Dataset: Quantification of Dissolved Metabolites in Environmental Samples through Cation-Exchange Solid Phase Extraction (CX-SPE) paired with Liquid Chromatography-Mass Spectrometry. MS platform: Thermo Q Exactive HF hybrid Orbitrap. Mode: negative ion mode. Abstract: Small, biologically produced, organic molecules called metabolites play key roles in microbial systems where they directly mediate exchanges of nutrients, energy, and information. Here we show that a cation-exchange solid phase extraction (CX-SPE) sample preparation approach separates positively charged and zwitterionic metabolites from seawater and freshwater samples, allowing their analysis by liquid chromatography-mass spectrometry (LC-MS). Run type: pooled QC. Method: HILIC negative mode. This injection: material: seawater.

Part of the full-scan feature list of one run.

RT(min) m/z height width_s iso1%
9.41 136.948 4.0e4 11 -
9.41 243.088 3.7e4 37 -
9.42 143.034 1.0e5 21 -
9.42 61.027 7.8e4 36 -
9.44 100.960 4.2e4 34 -
9.45 61.002 1.5e5 6 -
9.45 61.027 6.6e4 37 -
9.45 473.283 4.8e4 20 -
9.45 108.995 4.3e4 133 -
9.45 219.088 3.9e4 22 -
9.48 122.035 2.6e5 7 -
9.48 61.036 6.7e4 21 -
9.48 107.037 5.9e4 8 -
9.48 61.004 4.8e4 15 -
9.48 176.046 4.7e4 7 -
9.48 237.089 3.7e4 7 -
9.48 95.028 3.6e4 8 -
9.50 61.017 2.1e5 5 -
9.50 114.935 1.8e5 54 -
9.50 212.236 3.9e4 10 -
9.51 176.993 2.7e5 14 -
9.51 94.931 4.5e4 8 -
9.51 177.991 4.3e4 8 -
9.53 61.017 1.9e5 12 -
9.56 177.078 2.9e5 6 -
9.56 179.057 2.8e5 4 -
9.56 146.072 2.8e5 6 -
9.56 144.056 2.6e5 7 -
9.56 108.056 2.5e5 6 -
9.56 202.073 2.4e5 7 -
9.56 172.062 2.4e5 6 -
9.56 198.078 2.4e5 6 -
9.56 72.992 2.2e5 6 -
9.56 119.024 2.2e5 4 -
9.56 216.089 2.0e5 4 -
9.56 149.046 1.9e5 17 -
9.56 137.035 1.9e5 9 -
9.56 161.046 1.8e5 4 -
9.56 152.046 1.8e5 7 -
9.56 200.094 1.8e5 7 -
9.56 160.062 1.8e5 5 -
9.56 84.019 1.7e5 4 -
9.56 160.051 1.6e5 7 -
9.56 133.040 1.6e5 6 -
9.56 94.040 1.5e5 7 -
9.56 178.062 1.5e5 6 -
9.56 114.019 1.5e5 5 -
9.56 174.067 1.5e5 4 -
9.56 146.035 1.5e5 7 -
9.56 134.864 1.4e5 7 -
9.56 225.089 1.4e5 7 -
9.56 204.089 1.4e5 5 -
9.56 161.083 1.4e5 6 -
9.56 164.046 1.3e5 17 -
9.56 127.050 1.2e5 11 -
9.56 191.093 1.2e5 7 -
9.56 183.067 1.2e5 4 -
9.56 210.078 1.2e5 6 -
9.56 135.056 1.2e5 7 -
9.56 139.050 1.2e5 11 -
9.56 174.078 1.2e5 6 -
9.56 239.105 1.1e5 6 -
9.56 80.916 1.1e5 4 -
9.56 191.057 1.1e5 7 -
9.56 158.072 1.1e5 4 -
9.56 150.030 1.1e5 16 -
9.56 188.057 1.0e5 4 -
9.56 126.030 1.0e5 4 -
9.56 230.105 9.8e4 5 -
9.56 151.062 9.5e4 7 -
9.56 205.073 9.1e4 5 -
9.56 123.019 8.5e4 12 -
9.56 94.004 8.3e4 7 -
9.56 241.085 8.1e4 8 -
9.56 176.082 7.8e4 7 -
9.56 193.073 7.8e4 9 -
9.56 63.991 7.7e4 7 -
9.56 188.093 7.6e4 5 -
9.56 242.105 7.3e4 15 -
9.56 200.057 7.3e4 26 -
9.56 162.030 7.3e4 10 -
9.56 217.073 7.2e4 6 -
9.56 229.084 7.0e4 7 -
9.56 155.035 6.9e4 6 -
9.56 180.077 6.8e4 12 -
9.56 112.039 6.7e4 32 -
9.56 158.035 6.7e4 5 -
9.56 159.030 6.4e4 6 -
9.56 151.051 6.4e4 23 -
9.56 110.071 6.3e4 5 -
9.56 217.084 6.2e4 8 -
9.56 149.035 6.2e4 14 -
9.56 108.032 6.1e4 5 -
9.56 155.045 5.8e4 18 -
9.56 135.019 5.7e4 22 -
9.56 218.068 5.6e4 6 -
9.56 230.068 5.5e4 13 -
9.56 92.927 5.5e4 17 -
9.56 366.036 5.5e4 10 -
9.56 199.007 5.1e4 21 -
9.56 115.029 5.0e4 7 -
9.56 115.050 4.6e4 37 -
9.56 199.062 4.6e4 10 -
9.56 125.071 4.5e4 27 -
9.56 93.018 4.5e4 11 -
9.56 257.116 4.4e4 15 -
9.56 117.045 4.2e4 34 -
9.56 137.071 4.1e4 22 -
9.56 90.970 4.0e4 29 -
9.56 378.146 4.0e4 7 -
9.56 229.072 3.7e4 31 -
9.56 178.054 3.6e4 5 -
9.59 136.862 3.7e4 45 -
9.61 125.035 1.7e5 16 -
9.61 141.030 5.7e4 11 -
9.61 153.030 4.6e4 24 -
9.61 212.236 3.6e4 4 -
9.62 61.998 7.9e4 62 -
9.64 95.984 5.3e4 17 -
9.66 239.115 1.4e5 11 -
9.67 132.019 4.1e4 21 -
9.70 94.963 4.9e4 10 -
9.72 125.899 5.8e4 38 -
9.73 124.006 2.2e5 6 -
9.73 205.073 5.3e4 10 -
9.73 233.155 4.4e4 39 -
9.73 257.240 3.6e4 26 -
9.75 61.017 2.8e5 4 -
9.75 118.050 1.7e5 8 -
9.75 232.009 6.0e4 8 -
9.75 127.025 4.9e4 11 -
9.76 69.008 1.2e5 15 -
9.76 76.003 9.9e4 4 -
9.76 104.024 9.8e4 6 -
9.76 76.987 7.2e4 26 -
9.76 79.029 6.4e4 19 -
9.76 139.937 6.2e4 89 -
9.76 122.071 5.4e4 41 -
9.76 177.041 5.2e4 8 -
9.76 159.030 4.6e4 14 -
9.76 130.027 4.4e4 11 -
9.76 124.001 4.3e4 33 -
9.76 241.084 4.2e4 10 -
9.76 537.213 4.0e4 32 -
9.76 199.073 3.7e4 7 -
9.76 149.054 3.7e4 23 -
9.78 355.098 9.0e4 10 -
9.78 212.236 6.1e4 20 -
9.78 95.028 4.8e4 41 -
9.78 259.936 3.9e4 24 -
9.80 339.121 4.3e4 9 -
9.81 198.954 3.7e4 17 -
9.83 158.016 3.6e4 14 -
9.84 122.035 2.1e5 9 -
9.84 210.004 8.9e4 8 -
9.84 166.014 4.2e4 55 -
9.86 87.019 8.9e4 24 -
9.86 255.100 3.6e4 10 -
9.87 61.017 2.7e5 6 -
9.87 94.931 5.8e4 12 -
9.89 167.053 8.3e4 5 -
9.89 172.970 7.6e4 111 -
9.91 117.018 1.7e5 9 -
9.91 203.056 6.5e4 20 -
9.91 74.961 3.7e4 18 -
9.91 121.059 3.7e4 29 -
9.94 179.997 4.6e4 7 -
9.94 94.040 4.3e4 27 -
9.94 377.983 4.1e4 15 -
9.94 79.029 3.7e4 5 -
9.94 366.036 3.7e4 21 -
9.95 167.053 1.1e5 37 -
9.95 207.030 4.7e4 8 -
9.95 124.001 4.4e4 73 -
9.95 242.104 3.8e4 14 -
9.97 537.213 3.8e4 10 -
9.98 94.962 5.5e4 66 -
10.00 122.035 1.9e5 5 -
10.00 344.041 1.6e5 9 -
10.00 471.943 4.7e4 10 -
10.00 115.050 4.6e4 36 -
10.00 199.073 3.8e4 10 -
10.01 146.024 6.4e4 9 -
10.01 155.045 3.7e4 31 -
10.01 113.060 3.6e4 40 -
10.03 231.088 3.6e4 8 -
10.05 61.001 2.7e5 4 -
10.05 114.935 1.6e5 30 -
10.05 227.027 5.3e4 27 -
10.06 328.925 4.2e4 71 -
10.08 121.029 2.6e5 34 -
10.08 177.981 1.7e5 10 -
10.08 221.023 7.5e4 8 -
10.08 206.163 5.1e4 182 -
10.08 93.017 3.6e4 17 -
10.09 180.077 3.6e4 17 -
10.12 226.010 8.0e4 13 -
10.14 253.093 1.3e5 12 -
10.14 125.899 6.2e4 19 -
10.14 146.097 3.9e4 9 -
10.16 180.041 3.6e4 19 -
10.17 289.070 6.3e4 12 -
10.19 94.963 5.2e4 13 -
10.20 172.969 7.9e4 5 -
10.20 212.134 5.4e4 12 -
10.20 94.997 4.4e4 16 -
10.20 205.073 3.8e4 20 -
10.22 135.019 4.9e4 9 -
10.22 92.927 4.7e4 31 -
10.22 61.037 4.1e4 9 -
10.22 172.070 3.6e4 22 -
10.24 61.002 1.7e5 5 -
10.24 89.023 8.0e4 35 -
10.24 366.036 4.0e4 9 -
10.27 162.030 4.8e4 26 -
10.28 61.027 7.9e4 22 -
10.28 218.105 3.9e4 21 -
10.30 312.012 1.1e5 165 -
10.30 165.040 7.3e4 31 -
10.30 339.905 7.0e4 45 -
10.31 119.060 9.4e4 17 -
10.31 240.089 3.8e4 12 -
10.33 183.067 7.9e4 10 -
10.33 212.236 5.0e4 10 -
10.35 110.035 2.6e5 38 -
10.35 61.017 1.4e5 11 -
10.35 94.931 5.1e4 10 -
10.35 177.041 4.7e4 51 -
10.35 217.072 4.5e4 48 -
10.35 140.985 4.4e4 58 -
10.35 232.084 4.0e4 20 -
10.36 154.061 1.3e5 29 -
10.36 155.058 9.4e4 16 -
10.36 267.073 5.6e4 28 -
10.38 61.002 2.4e5 5 -
10.38 288.121 1.1e5 24 -
10.38 227.026 5.8e4 21 -
10.38 185.046 4.8e4 93 -
10.38 123.067 3.6e4 29 -
10.39 85.028 2.1e5 21 -
10.41 74.961 4.0e4 17 -
10.42 90.009 2.9e5 4 -
10.42 135.019 5.4e4 19 -
10.42 199.062 4.8e4 39 -
10.42 242.105 4.6e4 30 -
10.42 155.035 4.2e4 35 -
10.47 138.019 1.4e5 55 -
10.47 158.046 8.0e4 14 -
10.47 176.046 4.0e4 10 -
10.49 95.984 6.0e4 23 -
10.50 61.027 7.0e4 10 -
10.50 227.030 5.9e4 15 -
10.52 215.093 5.3e4 24 -
10.52 311.902 3.7e4 11 -
10.54 131.045 8.1e4 13 -
10.55 233.924 1.5e5 170 -
10.55 114.935 1.3e5 4 -
10.55 199.007 5.9e4 23 -
10.55 139.975 4.6e4 49 -
10.55 155.009 4.6e4 7 -
10.55 94.931 4.0e4 16 -
10.55 233.155 3.6e4 14 -
10.57 61.017 1.3e5 7 -
10.57 84.019 1.1e5 9 -
10.57 108.039 1.0e5 28 -
10.57 135.030 8.0e4 7 -
10.57 132.019 5.8e4 9 -
10.57 115.029 5.1e4 51 -
10.57 158.055 4.4e4 25 -
10.57 226.073 4.4e4 26 -
10.58 107.024 2.7e5 6 -
10.58 147.067 2.4e5 10 -
10.58 65.997 2.3e5 6 -
10.58 149.046 1.9e5 5 -
10.58 138.066 1.9e5 51 -
10.58 108.019 1.8e5 6 -
10.58 93.008 1.5e5 10 -
10.58 190.073 1.3e5 12 -
10.58 202.073 1.2e5 8 -
10.58 133.040 1.2e5 5 -
10.58 134.071 1.2e5 19 -
10.58 225.089 1.1e5 15 -
10.58 116.024 1.1e5 10 -
10.58 135.055 1.0e5 5 -
10.58 161.083 9.3e4 8 -
10.58 201.078 9.1e4 5 -
10.58 165.078 9.1e4 5 -
10.58 160.062 7.9e4 6 -
10.58 174.078 7.9e4 33 -
10.58 167.053 7.8e4 29 -
10.58 76.987 7.8e4 31 -
10.58 162.078 7.6e4 6 -
10.58 138.030 7.2e4 10 -
10.58 120.019 6.9e4 5 -
10.58 151.062 6.7e4 15 -
10.58 174.067 6.6e4 5 -
10.58 148.062 5.2e4 9 -
10.58 117.045 5.2e4 46 -
10.58 255.100 4.9e4 13 -
10.58 79.029 4.9e4 32 -
10.58 176.057 4.7e4 34 -
10.58 199.073 4.6e4 79 -
10.58 84.044 4.5e4 12 -
10.58 172.070 4.0e4 20 -
10.58 108.032 3.9e4 8 -
10.58 139.062 3.6e4 7 -
10.60 61.017 2.9e5 6 -
10.60 111.055 2.4e5 22 -
10.60 145.061 1.0e5 25 -
10.60 93.045 6.4e4 7 -
10.60 94.040 5.9e4 16 -
10.60 211.912 5.7e4 14 -
10.60 137.046 5.2e4 28 -
10.60 212.236 4.6e4 16 -
10.60 95.028 4.0e4 14 -
10.60 170.046 3.8e4 34 -
10.62 143.034 7.6e4 11 -
10.62 61.027 6.6e4 8 -
10.62 74.993 6.0e4 38 -
10.62 61.004 4.9e4 19 -
10.63 313.931 9.6e4 148 -
10.63 381.204 4.2e4 17 -
10.63 207.992 3.8e4 10 -
10.65 218.105 3.9e4 9 -
10.68 173.045 1.5e5 31 -
10.68 114.004 9.4e4 10 -
10.68 88.039 5.1e4 18 -
10.68 227.105 5.1e4 25 -
10.69 229.018 9.8e4 10 -
10.69 91.058 7.3e4 15 -
10.69 184.020 5.0e4 8 -
10.71 138.019 1.6e5 70 -
10.71 114.935 1.2e5 29 -
10.71 118.050 7.6e4 21 -
10.71 115.014 4.0e4 11 -
10.71 180.077 3.9e4 19 -
10.71 227.093 3.7e4 23 -
10.73 79.956 1.2e5 38 -
10.74 71.013 2.0e5 14 -
10.74 145.983 4.6e4 28 -
10.74 471.943 4.2e4 33 -
10.74 329.125 3.7e4 5 -
10.77 293.892 3.8e4 18 -
10.79 99.044 4.7e4 30 -
10.79 226.109 4.3e4 19 -
10.79 182.047 3.6e4 7 -
10.81 130.050 7.6e4 14 -
10.82 125.899 5.8e4 45 -
10.84 122.035 2.8e5 7 -
10.84 94.029 1.4e5 144 -
10.84 78.973 6.6e4 30 -
10.84 211.007 4.2e4 5 -
10.84 132.019 4.0e4 11 -
10.85 258.922 4.5e4 45 -
10.85 198.954 4.4e4 38 -
10.87 292.892 1.4e5 106 -
10.87 196.001 6.9e4 5 -
10.87 95.984 5.2e4 13 -
10.89 94.931 5.2e4 14 -
10.89 212.236 5.1e4 6 -
10.89 95.028 4.3e4 8 -
10.90 61.017 2.4e5 5 -
10.90 254.698 4.4e4 7 -
10.92 311.902 4.2e4 8 -
10.92 176.046 3.6e4 15 -
10.93 94.996 5.9e4 97 -
10.95 147.029 1.2e5 47 -
10.95 560.877 5.2e4 18 -
10.97 144.056 2.0e5 16 -
10.97 109.941 7.3e4 175 -
10.97 255.100 5.5e4 17 -
10.97 211.074 4.9e4 45 -
10.97 242.105 4.4e4 14 -
10.97 170.046 4.3e4 14 -
10.97 162.030 4.3e4 31 -
10.97 110.071 3.9e4 26 -
10.97 168.077 3.8e4 7 -
10.98 78.966 2.7e5 212 -
10.98 89.013 1.1e5 6 -
10.98 185.083 8.6e4 24 -
10.98 199.062 4.5e4 14 -
10.98 223.073 3.7e4 16 -
10.98 199.007 3.7e4 10 -
11.00 172.062 1.6e5 6 -
11.00 200.986 1.1e5 14 -
11.00 182.047 5.1e4 13 -
11.00 115.050 5.0e4 42 -
11.00 180.077 4.7e4 11 -
11.00 187.098 4.4e4 25 -
11.00 125.071 3.7e4 7 -
11.03 297.154 4.4e4 16 -
11.03 122.071 3.7e4 15 -
11.05 215.997 4.2e4 12 -
11.08 61.027 8.0e4 30 -
11.08 250.948 8.0e4 90 -
11.08 134.972 7.3e4 209 -
11.08 167.053 4.9e4 10 -
11.10 96.984 2.7e5 459 -
11.11 76.003 9.0e4 7 -
11.11 61.998 7.5e4 20 -
